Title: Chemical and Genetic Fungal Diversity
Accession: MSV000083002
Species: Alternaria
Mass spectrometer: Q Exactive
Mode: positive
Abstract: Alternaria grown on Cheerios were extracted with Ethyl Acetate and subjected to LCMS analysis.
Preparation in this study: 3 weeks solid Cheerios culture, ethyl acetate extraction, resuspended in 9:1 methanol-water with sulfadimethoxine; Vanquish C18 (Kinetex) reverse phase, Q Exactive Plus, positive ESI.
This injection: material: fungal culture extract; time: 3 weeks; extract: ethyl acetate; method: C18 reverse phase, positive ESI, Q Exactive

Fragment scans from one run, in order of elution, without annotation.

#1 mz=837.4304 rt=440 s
pk 412.1782 9999, pk 394.1674 4870, pk 435.1941 3969, pk 793.4067 2230, pk 749.3799 2036, pk 413.1817 1330, pk 430.1889 951, pk 794.4098 778, pk 395.1707 681, pk 750.3834 677

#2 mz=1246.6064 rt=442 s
pk 448.1277 9999, pk 392.0652 9135, pk 476.1225 2270, pk 650.2624 1909, pk 449.1321 1345, pk 432.0960 1186, pk 336.0029 981, pk 606.2372 807, pk 393.0681 718, pk 345.0160 432

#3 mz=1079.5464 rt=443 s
pk 609.2595 9999, pk 680.3089 9726, pk 465.1305 8627, pk 412.1556 3715, pk 637.2918 3281, pk 438.1430 2046, pk 681.3135 1617, pk 610.2636 1525, pk 440.1882 1229, pk 483.2057 1100

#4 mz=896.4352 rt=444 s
pk 456.1673 9999, pk 474.1772 3903, pk 497.1932 3276, pk 412.1405 2116, pk 284.0420 1798, pk 457.1709 1689, pk 446.1458 1304, pk 240.0157 1203, pk 411.1428 1081, pk 455.1696 1032

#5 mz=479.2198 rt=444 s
pk 412.1783 9999, pk 435.1941 4858, pk 394.1668 3388, pk 413.1816 1423, pk 430.1891 1019, pk 438.2223 985, pk 434.1895 929, pk 436.1976 918, pk 437.2121 676, pk 456.2058 516

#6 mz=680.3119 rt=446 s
pk 465.1306 9999, pk 609.2599 6620, pk 412.1556 3440, pk 680.3073 2732, pk 438.1432 2394, pk 637.2915 2091, pk 364.0699 1476, pk 421.1403 1404, pk 610.2615 1316, pk 440.1870 1294

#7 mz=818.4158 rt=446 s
pk 419.1743 9999, pk 621.3087 1463, pk 420.1782 1406, pk 577.2835 788, pk 362.1035 679, pk 622.3115 381, pk 363.1115 359, pk 201.1634 231

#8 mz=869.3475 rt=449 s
pk 628.2181 9999, pk 319.1658 7563, pk 421.2210 6611, pk 360.1919 4787, pk 672.2446 4443, pk 406.1975 3569, pk 258.0730 3518, pk 348.1922 3139, pk 292.1426 2661, pk 359.1843 2551

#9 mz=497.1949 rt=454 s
pk 456.1677 9999, pk 474.1773 6894, pk 497.1946 5683, pk 371.2185 3476, pk 284.0421 3078, pk 412.1406 2771, pk 240.0160 2588, pk 446.1460 2276, pk 457.1705 1590, pk 219.0672 1466

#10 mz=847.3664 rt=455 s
pk 448.1277 9999, pk 392.0652 9647, pk 476.1225 2820, pk 449.1317 1693, pk 336.0030 1448, pk 432.0960 1421, pk 606.2369 1255, pk 201.1633 1081, pk 393.0677 981, pk 650.2623 742

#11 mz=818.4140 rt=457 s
pk 419.1744 9999, pk 621.3088 1460, pk 420.1784 1283, pk 577.2834 804, pk 622.3126 348, pk 363.1113 218, pk 578.2863 206

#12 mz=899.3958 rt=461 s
pk 609.2598 9999, pk 465.1307 8783, pk 680.3090 7856, pk 412.1557 3637, pk 637.2912 2763, pk 610.2631 2386, pk 681.3118 2376, pk 438.1434 2253, pk 899.3923 1318, pk 458.1634 1224
